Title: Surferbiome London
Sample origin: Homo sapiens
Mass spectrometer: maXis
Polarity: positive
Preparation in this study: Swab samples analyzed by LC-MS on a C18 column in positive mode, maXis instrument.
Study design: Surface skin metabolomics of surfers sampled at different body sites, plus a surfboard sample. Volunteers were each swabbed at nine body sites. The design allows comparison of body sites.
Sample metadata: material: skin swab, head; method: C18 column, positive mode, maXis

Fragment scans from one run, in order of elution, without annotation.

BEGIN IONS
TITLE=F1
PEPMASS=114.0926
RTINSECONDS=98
82.045 44
97.064 105
97.082 30
97.871 13
114.093 999
END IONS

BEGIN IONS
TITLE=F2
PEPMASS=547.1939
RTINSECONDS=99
163.022 71
233.075 121
234.081 81
273.129 69
291.147 66
299.114 77
337.106 999
338.106 307
349.193 69
541.196 69
END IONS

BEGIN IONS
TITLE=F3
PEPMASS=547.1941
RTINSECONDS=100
231.189 54
233.078 180
259.048 51
273.064 57
337.107 999
338.110 140
338.175 49
348.117 51
365.135 82
407.052 53
END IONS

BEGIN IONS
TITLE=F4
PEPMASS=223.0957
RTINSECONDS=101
133.066 52
150.059 53
159.059 53
177.127 55
189.117 57
195.068 52
205.093 91
206.049 55
207.069 56
223.095 999
END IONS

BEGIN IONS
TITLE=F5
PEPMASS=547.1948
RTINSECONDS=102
85.065 77
195.107 65
233.082 215
250.107 64
287.112 107
337.105 999
338.109 177
339.112 118
365.136 95
408.095 72
END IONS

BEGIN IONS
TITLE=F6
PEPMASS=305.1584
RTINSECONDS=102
103.043 121
137.061 121
141.064 134
146.119 150
165.087 145
219.122 116
245.096 127
271.155 116
300.684 147
305.158 999
END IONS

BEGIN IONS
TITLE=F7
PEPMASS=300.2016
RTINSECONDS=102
99.046 151
130.088 170
133.087 270
154.094 163
177.110 156
204.071 158
254.185 172
282.101 179
283.176 999
284.181 323
END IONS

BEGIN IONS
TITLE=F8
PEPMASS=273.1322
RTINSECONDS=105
83.049 238
99.085 232
114.094 250
159.093 219
207.038 219
213.124 332
215.092 423
235.147 207
239.093 363
273.132 999
END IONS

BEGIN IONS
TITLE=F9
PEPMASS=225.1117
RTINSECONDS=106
115.074 276
139.076 227
147.120 212
148.127 239
180.070 345
181.125 381
191.148 200
199.070 233
207.136 551
225.109 999
END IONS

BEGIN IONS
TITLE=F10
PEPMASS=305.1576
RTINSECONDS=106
137.062 126
138.062 242
155.108 114
162.066 123
188.132 126
223.094 113
235.123 210
275.022 125
283.107 123
305.158 999
END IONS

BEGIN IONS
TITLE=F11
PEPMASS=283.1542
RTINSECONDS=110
93.070 165
105.030 144
108.085 178
139.116 144
149.105 157
195.121 146
195.181 159
239.155 168
265.147 150
283.155 999
END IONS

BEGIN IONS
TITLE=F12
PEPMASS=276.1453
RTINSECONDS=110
86.106 354
109.071 378
116.037 555
162.040 985
184.082 373
202.086 999
207.078 401
217.058 387
241.111 354
276.145 401
END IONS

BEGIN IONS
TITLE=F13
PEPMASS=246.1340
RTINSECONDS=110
80.051 482
86.098 781
132.034 402
133.032 539
153.096 683
185.117 580
199.105 448
200.130 666
213.112 655
246.135 999
END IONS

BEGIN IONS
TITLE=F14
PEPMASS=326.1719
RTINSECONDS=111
125.055 175
156.080 378
181.048 292
225.085 156
226.071 169
245.128 150
264.176 166
296.104 150
319.121 154
326.173 999
END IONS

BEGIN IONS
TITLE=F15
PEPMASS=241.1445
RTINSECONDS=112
99.045 692
155.068 683
163.078 815
165.093 999
181.056 911
218.064 657
218.090 692
223.134 780
225.111 850
235.041 701
END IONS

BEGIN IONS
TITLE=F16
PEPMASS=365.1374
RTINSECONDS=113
92.974 147
137.061 147
160.995 150
167.072 451
175.067 197
184.134 163
191.077 160
196.127 152
312.195 156
365.137 999
END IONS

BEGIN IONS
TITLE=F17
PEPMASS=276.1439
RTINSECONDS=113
105.041 411
116.034 999
159.094 473
167.071 448
191.089 567
202.088 624
204.096 572
230.139 468
233.136 489
276.148 677
END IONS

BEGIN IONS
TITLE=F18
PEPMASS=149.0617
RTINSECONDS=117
105.035 206
106.049 45
107.054 49
112.007 29
113.062 68
113.964 35
121.103 46
131.111 48
140.110 48
149.062 999
END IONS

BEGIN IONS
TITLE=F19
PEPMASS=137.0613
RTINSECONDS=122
94.044 113
113.034 143
122.041 79
137.061 999
END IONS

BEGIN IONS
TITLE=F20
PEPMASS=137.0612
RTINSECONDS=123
81.072 102
94.041 70
110.095 73
122.036 69
124.993 83
137.061 999
END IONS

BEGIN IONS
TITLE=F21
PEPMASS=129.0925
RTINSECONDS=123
83.088 781
84.090 169
87.079 85
111.046 95
111.083 999
111.151 41
129.094 915
END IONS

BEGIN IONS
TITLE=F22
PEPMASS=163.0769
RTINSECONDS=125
105.036 345
105.071 110
106.038 119
123.082 124
129.095 117
135.090 130
143.995 146
145.088 144
154.818 144
163.076 999
END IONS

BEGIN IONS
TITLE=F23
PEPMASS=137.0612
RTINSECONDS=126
111.046 254
119.066 94
120.051 230
127.017 47
129.039 332
137.062 999
END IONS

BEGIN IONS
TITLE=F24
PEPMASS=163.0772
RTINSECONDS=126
84.078 164
105.035 665
107.087 210
120.987 160
121.068 244
135.083 207
139.982 197
147.077 190
147.096 220
163.078 999
END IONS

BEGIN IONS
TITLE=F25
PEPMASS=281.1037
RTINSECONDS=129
127.039 798
139.051 626
167.073 597
170.059 603
221.080 976
247.127 609
259.069 700
263.100 999
268.075 838
281.107 545
END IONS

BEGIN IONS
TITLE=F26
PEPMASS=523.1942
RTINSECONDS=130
185.084 80
209.080 297
267.118 78
317.132 76
337.107 999
337.153 80
338.108 190
339.114 132
339.144 129
368.220 79
END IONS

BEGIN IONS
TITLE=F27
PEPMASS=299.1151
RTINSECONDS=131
105.036 453
185.081 644
221.118 472
247.132 496
259.066 999
263.094 589
268.074 901
277.079 796
281.104 589
283.186 449
END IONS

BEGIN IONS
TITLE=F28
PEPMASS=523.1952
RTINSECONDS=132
195.108 214
209.079 220
227.092 294
227.133 137
245.143 126
251.126 141
311.129 140
337.106 999
338.110 216
347.154 159
END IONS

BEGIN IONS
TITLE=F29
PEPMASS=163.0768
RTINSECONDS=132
98.022 293
102.056 255
105.035 395
117.068 199
120.077 203
125.055 196
142.027 234
143.995 199
161.069 196
163.076 999
END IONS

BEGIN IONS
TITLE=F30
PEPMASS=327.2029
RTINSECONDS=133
89.061 302
107.050 808
116.072 191
133.088 851
149.095 533
177.115 294
215.109 271
280.164 172
283.175 177
327.203 999
END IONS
